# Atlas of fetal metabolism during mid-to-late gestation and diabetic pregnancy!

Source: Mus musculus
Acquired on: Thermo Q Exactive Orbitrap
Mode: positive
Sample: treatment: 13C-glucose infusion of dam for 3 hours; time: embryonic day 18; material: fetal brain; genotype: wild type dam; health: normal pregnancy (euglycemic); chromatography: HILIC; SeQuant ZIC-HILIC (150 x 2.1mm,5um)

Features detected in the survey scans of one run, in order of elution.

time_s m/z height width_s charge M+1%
1145 468.2410 8.7e3 217 - -
1145 784.6464 8.1e3 24 - -
1145 702.6678 7.6e3 38 - -
1148 124.0964 3.4e4 908 - -
1148 153.9570 2.0e4 93 - -
1148 157.9787 1.4e4 83 - -
1148 250.0360 9.8e3 62 - -
1148 861.5896 9.4e3 38 - -
1148 677.6518 8.1e3 31 - -
1148 719.6417 7.8e3 45 - -
1152 279.0914 1.0e4 97 - -
1152 568.7094 7.4e3 49 - -
1155 599.7093 7.4e3 24 - -
1155 145.0964 6.4e3 214 - -
1155 900.5411 6.0e3 21 - -
1162 250.0631 8.7e3 38 - -
1166 212.1258 4.2e4 45 - -
1166 198.0060 6.6e3 31 - -
1166 156.9800 4.4e3 24 - -
1169 418.7536 1.3e4 41 - -
1172 212.0736 1.2e4 45 - -
1176 500.6984 7.0e3 20 - -
1176 113.0707 4.7e3 17 - -
1179 336.8085 2.3e4 38 - -
1179 454.7215 1.3e4 34 - -
1179 536.6656 7.4e3 31 - -
1183 118.0720 6.0e3 149 - -
1183 256.8613 5.5e3 27 - -
1183 81.0172 4.7e3 111 - -
1183 331.0002 4.6e3 115 - -
1186 254.8635 3.0e4 69 - -
1186 234.8639 2.9e4 38 - -
1186 290.8304 1.9e4 38 - -
1186 332.7868 1.7e4 34 - -
1186 372.7758 1.6e4 38 - -
1186 236.8621 1.1e4 38 - -
1186 520.6912 1.0e4 38 - -
1186 292.8285 9.6e3 31 - -
1186 387.9608 9.6e3 55 - -
1186 402.7799 7.5e3 31 - -
